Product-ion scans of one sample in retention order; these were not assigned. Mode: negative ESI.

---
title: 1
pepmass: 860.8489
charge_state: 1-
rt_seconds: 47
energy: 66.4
MZ: [112.9851, 180.9750, 248.9576, 102.9522, 113.9905, 180.9433, 170.9438, 113.9766]
h: [100, 12, 5, 3, 2, 2, 1, 1]

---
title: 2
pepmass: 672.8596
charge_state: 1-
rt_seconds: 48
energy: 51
MZ: [112.9847, 113.9855]
h: [100, 3]

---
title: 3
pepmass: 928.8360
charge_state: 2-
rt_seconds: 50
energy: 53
MZ: [112.9855, 248.9601, 180.9727, 316.9445, 384.9348, 113.9868, 306.9168, 452.9247, 249.9670, 112.3910, 104.9528, 174.9589, 312.0187, 238.9296, 102.9362, 296.8908, 302.8850, 182.8979, 228.9014, 170.9147, 384.8855, 104.5196, 510.8701, 358.8163, 588.9019, 237.0915, 520.9121, 102.9503, 374.9015, 512.7930, 434.8635, 230.8845, 373.0428, 515.9726, 366.7906, 170.9437]
h: [100, 59, 23, 12, 9, 5, 5, 5, 4, 4, 3, 3, 3, 3, 3, 2, 2, 2, 2, 2, 2, 2, 2, 2, 2, 2, 2, 2, 1, 1, 1, 1, 1, 1, 1, 1]

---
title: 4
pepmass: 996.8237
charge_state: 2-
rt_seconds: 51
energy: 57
MZ: [112.9854, 248.9568, 316.9483, 180.9718, 238.9323, 180.9543, 237.0896, 248.9912, 305.0793, 316.9117, 384.9174, 306.9033, 509.0299, 452.9250, 102.9577, 316.8954, 249.9627, 114.9896, 103.9543, 133.9038, 238.0980, 305.0210, 457.0259, 237.0487, 699.0309, 454.8970, 172.9252, 577.0380, 113.9862, 104.9404, 782.8393, 358.8093, 174.9601, 190.8941, 374.9042, 588.8933]
h: [100, 27, 18, 16, 11, 10, 8, 7, 5, 5, 5, 4, 3, 3, 3, 3, 3, 3, 3, 3, 3, 3, 2, 2, 2, 2, 2, 2, 2, 2, 2, 2, 2, 2, 2, 2]

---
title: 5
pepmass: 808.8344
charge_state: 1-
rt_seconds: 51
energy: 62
MZ: [112.9856, 180.9716, 102.9549, 248.9586, 102.9451, 114.9902, 237.0963, 238.9246, 252.9388, 372.1492, 181.9564, 271.0458, 230.8856, 230.8987, 142.9776, 305.0695, 104.9480, 190.8886, 296.0527, 127.0016, 295.0276, 327.0341, 230.8383, 238.0943, 170.9527, 154.9360, 228.8952, 305.0818, 159.9766, 429.9687, 294.9558, 181.9736]
h: [100, 10, 9, 7, 6, 6, 5, 5, 4, 4, 3, 3, 3, 3, 2, 2, 2, 2, 2, 2, 2, 2, 2, 2, 2, 1, 1, 1, 1, 1, 1, 1]

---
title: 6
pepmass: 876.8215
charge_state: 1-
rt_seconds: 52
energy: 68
MZ: [112.9847, 237.0918, 102.9558, 237.0670, 104.9554, 297.0471, 180.9698, 238.9339, 148.9483, 305.0796, 319.1000, 248.9613, 295.0518, 316.9264, 344.8923, 234.0054, 170.9453, 242.9478, 238.0889, 239.0356, 213.0479, 190.9263, 154.0514, 296.0332, 212.9369, 243.9976, 387.9870, 295.0043, 305.0149, 116.9732, 305.0392, 401.0001, 296.8887, 308.9195, 170.9210, 309.0478]
h: [100, 73, 35, 24, 17, 11, 11, 10, 9, 9, 9, 8, 8, 7, 7, 7, 7, 7, 5, 5, 5, 5, 5, 5, 5, 4, 4, 4, 4, 4, 4, 4, 4, 4, 4, 4]

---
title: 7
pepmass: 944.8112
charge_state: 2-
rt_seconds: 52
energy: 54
MZ: [237.0900, 112.9824, 295.0509, 305.0798, 497.1721, 248.9579, 297.0484, 248.9330, 305.0511, 238.9224, 102.9552, 102.9459, 712.9823, 104.9506, 414.1406, 441.0545, 536.9918, 363.0201, 278.7863, 490.9341, 114.9818, 208.8313, 375.0570, 617.0821, 347.0936, 176.0196, 295.0035, 238.1002, 170.9489, 296.0603, 306.9208, 295.3087, 790.8198, 180.9672, 239.0462, 700.9839]
h: [100, 82, 69, 58, 33, 33, 27, 27, 25, 21, 20, 17, 15, 15, 15, 13, 13, 12, 12, 11, 10, 10, 10, 10, 9, 9, 9, 8, 8, 8, 7, 7, 7, 7, 7, 6]

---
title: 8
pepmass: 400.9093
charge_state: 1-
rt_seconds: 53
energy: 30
MZ: [112.9866, 285.9562, 122.9762, 237.0954, 132.0172, 237.0752, 286.9673, 139.8929, 222.8719, 155.0384, 362.9304, 186.8014, 113.1388]
h: [100, 19, 18, 11, 11, 11, 9, 4, 4, 4, 3, 2, 1]

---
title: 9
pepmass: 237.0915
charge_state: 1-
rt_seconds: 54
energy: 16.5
MZ: [237.0917, 106.9805, 193.0598, 165.0459, 164.0406, 177.0228, 163.0303, 114.9038, 192.0454, 195.0660, 235.0790, 108.9761, 207.0798]
h: [100, 4, 2, 2, 1, 1, 1, 1, 1, 1, 1, 1, 1]

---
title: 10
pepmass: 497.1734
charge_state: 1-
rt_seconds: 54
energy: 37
MZ: [237.0918, 238.0951, 239.0897]
h: [100, 10, 3]

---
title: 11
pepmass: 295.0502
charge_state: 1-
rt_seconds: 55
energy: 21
MZ: [237.0915, 238.0939, 239.0906, 238.0672, 239.0540, 106.9810]
h: [100, 13, 5, 3, 2, 2]

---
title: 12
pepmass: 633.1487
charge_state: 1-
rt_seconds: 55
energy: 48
MZ: [237.0922, 238.0944, 238.0549, 239.0926, 112.9795, 240.0706, 305.0766]
h: [100, 9, 3, 3, 1, 1, 1]

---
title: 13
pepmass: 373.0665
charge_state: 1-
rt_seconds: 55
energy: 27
MZ: [237.0906, 238.0965, 239.0925, 238.0719, 116.8986, 151.8739, 106.9794, 112.9857, 266.9845, 259.0667, 102.9412, 307.1385, 208.0769, 108.9838]
h: [100, 13, 8, 5, 4, 3, 3, 2, 1, 1, 1, 1, 1, 1]

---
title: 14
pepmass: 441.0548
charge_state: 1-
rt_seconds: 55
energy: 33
MZ: [237.0890, 238.0949, 238.0570, 239.0896, 112.9650, 106.9757, 327.9430, 102.9581, 237.9170, 175.9380]
h: [100, 12, 6, 3, 3, 2, 2, 2, 2, 1]

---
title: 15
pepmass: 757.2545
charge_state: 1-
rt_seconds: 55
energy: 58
MZ: [237.0915, 238.0943, 239.0881]
h: [100, 10, 3]

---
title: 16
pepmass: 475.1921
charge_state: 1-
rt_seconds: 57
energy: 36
MZ: [237.0918, 238.0961, 239.0865]
h: [100, 9, 3]

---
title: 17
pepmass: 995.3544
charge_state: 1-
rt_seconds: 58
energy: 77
MZ: [237.0917, 238.0950, 239.0879, 239.0596]
h: [100, 14, 3, 2]

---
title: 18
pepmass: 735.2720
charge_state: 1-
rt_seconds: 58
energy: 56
MZ: [237.0910, 238.0935, 239.0897, 240.0887]
h: [100, 9, 6, 1]

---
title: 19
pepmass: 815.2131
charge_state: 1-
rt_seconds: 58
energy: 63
MZ: [237.0917, 238.0925, 239.0891, 239.0712, 295.0519, 297.0468]
h: [100, 8, 5, 2, 2, 2]

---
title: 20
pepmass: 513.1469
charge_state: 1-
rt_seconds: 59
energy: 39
MZ: [237.0919, 238.0944, 239.0892, 238.0667, 106.9813, 102.9555, 235.0576]
h: [100, 12, 4, 4, 2, 1, 1]

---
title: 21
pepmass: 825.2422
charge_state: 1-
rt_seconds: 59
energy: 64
MZ: [237.0903, 238.0920, 145.0583, 239.0864, 163.9556, 324.1333, 182.0400, 201.0122, 104.0358, 296.9934, 203.0166, 193.0541, 206.0277, 162.8384, 237.0102, 271.0557, 497.1696, 295.0514, 124.0012, 236.9352, 237.7714, 428.9964]
h: [100, 10, 9, 6, 4, 4, 3, 3, 2, 2, 2, 2, 2, 2, 2, 2, 1, 1, 1, 1, 1, 1]

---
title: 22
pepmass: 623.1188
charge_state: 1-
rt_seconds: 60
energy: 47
MZ: [237.0894, 206.0239, 129.0104, 205.9991, 239.0908, 145.0614, 238.0918, 223.0542, 201.9548, 205.0109, 189.0609, 121.0473, 201.0108, 216.9802, 239.0695, 269.0590, 127.0524, 190.0664, 173.1039, 328.9337, 176.0069, 261.0883, 295.0457, 304.0437, 238.0138, 311.0178, 208.0268, 203.0211, 320.1026, 240.0828, 137.0096, 114.0554, 105.0220, 193.9452, 183.8105, 171.9970]
h: [100, 15, 10, 8, 8, 7, 6, 6, 6, 5, 5, 4, 4, 4, 3, 3, 3, 3, 2, 2, 2, 2, 2, 2, 2, 2, 2, 2, 2, 2, 2, 2, 2, 2, 2, 2]

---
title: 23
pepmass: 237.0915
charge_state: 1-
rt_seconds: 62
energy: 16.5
MZ: [237.0919, 106.9819, 193.0647, 208.0865, 106.9685, 177.0384, 202.0289, 207.0831, 152.0225, 208.0587]
h: [100, 5, 3, 1, 1, 1, 1, 1, 1, 1]

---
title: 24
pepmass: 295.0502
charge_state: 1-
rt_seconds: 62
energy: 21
MZ: [237.0913, 238.0902, 239.0880, 295.0517, 116.0749, 118.0510, 237.1549]
h: [100, 9, 6, 2, 2, 1, 1]

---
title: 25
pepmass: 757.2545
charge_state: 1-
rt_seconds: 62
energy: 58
MZ: [237.0909, 238.0937, 239.0921, 239.0532, 238.0618, 127.0517, 109.9306, 240.0872, 193.0487, 173.9710]
h: [100, 8, 4, 2, 2, 1, 1, 1, 1, 1]

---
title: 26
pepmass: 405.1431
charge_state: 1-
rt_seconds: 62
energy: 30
MZ: [237.0911, 238.0958, 145.0632, 127.0496, 238.0672, 239.0885, 239.0681, 128.0309, 127.1345, 141.0048, 180.0642, 205.0647, 130.0886, 145.0387, 229.0590, 220.9837, 146.0606]
h: [100, 10, 6, 5, 4, 2, 2, 2, 2, 2, 1, 1, 1, 1, 1, 1, 1]

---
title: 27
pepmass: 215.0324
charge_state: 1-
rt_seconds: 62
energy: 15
MZ: [154.0754, 116.0635, 155.9527, 163.8810, 159.0791, 127.0512, 145.0362, 166.8578, 169.9779, 173.9433, 145.0965, 158.0750, 145.9284, 104.9042, 145.0639, 117.0033, 187.0293, 185.0218]
h: [100, 78, 60, 57, 52, 48, 37, 32, 31, 27, 27, 26, 24, 20, 14, 11, 8, 4]

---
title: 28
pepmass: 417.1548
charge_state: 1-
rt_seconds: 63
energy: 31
MZ: [237.0914, 238.0941, 239.0872, 106.9809, 239.0489]
h: [100, 11, 5, 2, 1]

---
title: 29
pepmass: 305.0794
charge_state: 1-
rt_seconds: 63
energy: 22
MZ: [237.0894, 145.0625, 238.0947, 127.0516, 239.0902, 239.0735, 101.0210, 109.0391, 131.0434, 128.0329, 238.0450, 127.0247, 104.0289, 130.0482, 239.0355, 207.0737, 146.0179, 195.0548, 116.0274, 136.9274, 113.0227, 185.8746, 119.0123, 121.9239, 150.9083, 248.0004, 143.8669, 185.9743, 172.0517, 180.0627, 148.9135]
h: [100, 28, 11, 10, 6, 6, 6, 4, 4, 3, 3, 3, 3, 2, 2, 2, 2, 2, 2, 2, 2, 1, 1, 1, 1, 1, 1, 1, 1, 1, 1]

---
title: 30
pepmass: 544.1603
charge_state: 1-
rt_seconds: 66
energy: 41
MZ: [237.0918, 129.0115, 206.0274, 223.0533, 124.0071, 130.0148, 133.0251, 172.0321, 208.0270, 238.0949, 163.0222, 224.0598, 145.0628, 111.9843, 187.0408, 207.0284, 148.0359, 189.0684, 284.9053, 102.9560, 167.0055, 238.9920, 367.0495, 239.0938, 131.0487, 137.0056, 102.0036, 220.9755, 223.0117, 181.0405, 219.0006, 145.0080, 247.0681, 166.0225, 230.8499, 125.0075]
h: [100, 76, 74, 23, 18, 15, 13, 11, 11, 9, 8, 8, 7, 6, 6, 6, 5, 5, 5, 4, 4, 4, 4, 4, 4, 4, 4, 4, 4, 4, 3, 3, 3, 3, 3, 3]

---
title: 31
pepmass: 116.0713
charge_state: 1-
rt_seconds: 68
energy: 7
MZ: [116.0665, 116.0513, 115.9857, 115.9192]
h: [100, 72, 23, 15]

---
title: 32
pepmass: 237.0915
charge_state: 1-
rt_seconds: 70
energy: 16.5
MZ: [237.0910, 106.9828, 106.9690, 150.0243, 207.0784, 193.0410, 148.9854, 107.9836, 180.0673, 126.0098, 201.7819, 108.9838, 193.0661]
h: [100, 7, 4, 3, 2, 2, 2, 2, 1, 1, 1, 1, 1]

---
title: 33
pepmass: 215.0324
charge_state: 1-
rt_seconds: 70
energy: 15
MZ: [125.8694, 158.1074, 166.8550, 175.0426, 164.8670]
h: [100, 89, 39, 38, 29]

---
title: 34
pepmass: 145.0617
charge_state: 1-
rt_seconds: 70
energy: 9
MZ: [145.0590, 127.0467, 119.0499, 101.0703, 128.0578, 109.0456, 119.0688]
h: [100, 48, 34, 22, 14, 12, 5]

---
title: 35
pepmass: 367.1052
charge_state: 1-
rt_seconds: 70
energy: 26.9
MZ: [113.0248, 157.0307, 145.0317, 247.0661, 127.0206, 307.0861, 367.1076, 145.0615, 217.0531, 115.0200, 187.0429, 115.0009, 158.0275, 145.0128, 237.0916, 218.0563, 158.0360, 169.0326, 101.0247, 187.0194, 124.0003, 253.9918, 103.0205, 125.0249, 114.0134, 247.0364, 143.0392, 239.0846, 157.0065, 170.0117, 168.0386, 185.8461, 127.0001, 161.8932, 109.0383, 348.8998]
h: [100, 98, 80, 62, 56, 54, 53, 46, 40, 37, 32, 21, 20, 19, 18, 18, 18, 17, 17, 17, 17, 14, 14, 13, 13, 12, 12, 12, 11, 11, 11, 11, 11, 10, 10, 9]

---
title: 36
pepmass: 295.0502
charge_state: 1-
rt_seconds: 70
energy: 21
MZ: [237.0907, 238.0943, 239.0885, 174.9683, 143.9774, 210.9821, 141.8693, 118.0496, 249.0247, 124.0087, 120.0132]
h: [100, 13, 7, 2, 2, 2, 1, 1, 1, 1, 1]

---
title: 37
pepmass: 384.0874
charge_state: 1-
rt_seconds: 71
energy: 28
MZ: [124.0070, 237.0901, 238.0952, 126.0043, 239.0866, 164.0694, 134.8899, 141.9982, 113.0248, 202.0003, 145.9155, 205.0050, 102.9590, 183.9534, 163.0295, 165.0677, 124.9635, 127.8697, 193.0640, 206.8181, 166.0630, 218.9660, 112.9043, 131.0271, 135.0296, 195.9776, 281.0045, 164.8306, 202.0986, 230.0457, 164.0492, 144.0413, 311.9868, 163.0029, 341.0648, 166.0786]
h: [100, 98, 19, 12, 8, 7, 7, 6, 6, 6, 6, 6, 5, 5, 5, 5, 5, 5, 4, 4, 4, 4, 4, 4, 4, 4, 4, 4, 4, 3, 3, 3, 3, 3, 3, 3]

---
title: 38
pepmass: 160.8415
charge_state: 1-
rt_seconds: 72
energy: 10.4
MZ: [160.8409, 103.0561, 119.0132, 143.8659, 147.0418, 142.9946, 115.9698, 117.9968]
h: [100, 27, 22, 14, 9, 7, 5, 2]

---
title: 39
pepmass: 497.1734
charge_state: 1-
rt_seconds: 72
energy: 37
MZ: [237.0906, 239.0865, 238.0948, 124.0077, 145.0643, 282.9883, 101.9509, 203.9687, 239.0515, 128.9971, 257.0527, 128.0331, 290.9745, 335.8980, 295.0463, 135.0238, 172.9251, 315.0079, 228.0111, 181.9365, 275.9966, 130.0602, 247.9761, 215.9350, 286.9673, 119.9290, 297.8189, 132.9070, 150.9515, 314.8471, 144.8577, 294.8001, 252.9438, 262.9933, 130.8748, 246.0253]
h: [100, 9, 9, 8, 6, 3, 3, 3, 2, 2, 2, 2, 2, 2, 2, 2, 2, 2, 2, 2, 2, 2, 2, 2, 2, 2, 2, 2, 2, 1, 1, 1, 1, 1, 1, 1]

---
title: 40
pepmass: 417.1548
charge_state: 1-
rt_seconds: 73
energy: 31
MZ: [237.0903, 238.0945, 156.9100, 239.0854, 169.9010, 193.0687, 203.9460, 230.9861, 125.0115, 270.9999, 124.0014, 162.8384, 193.0482, 217.0114, 383.0832, 148.9104, 131.9495, 236.9950, 125.9984, 183.0235, 243.9877, 169.8574, 359.9994, 141.1105, 227.9504, 235.0683, 244.8087, 142.9944, 201.9637, 238.0246, 154.9559, 109.0310, 255.9326, 181.9526, 172.8384, 379.2680]
h: [100, 16, 4, 4, 3, 3, 3, 3, 2, 2, 2, 2, 2, 2, 2, 2, 2, 2, 2, 2, 2, 2, 2, 2, 2, 2, 2, 2, 2, 1, 1, 1, 1, 1, 1, 1]

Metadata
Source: Homo sapiens
Acquired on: Agilent 6550 QTOF
Method: HILIC negative mode
Clinical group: unexplained infertility
Material: follicular fluid
Sample: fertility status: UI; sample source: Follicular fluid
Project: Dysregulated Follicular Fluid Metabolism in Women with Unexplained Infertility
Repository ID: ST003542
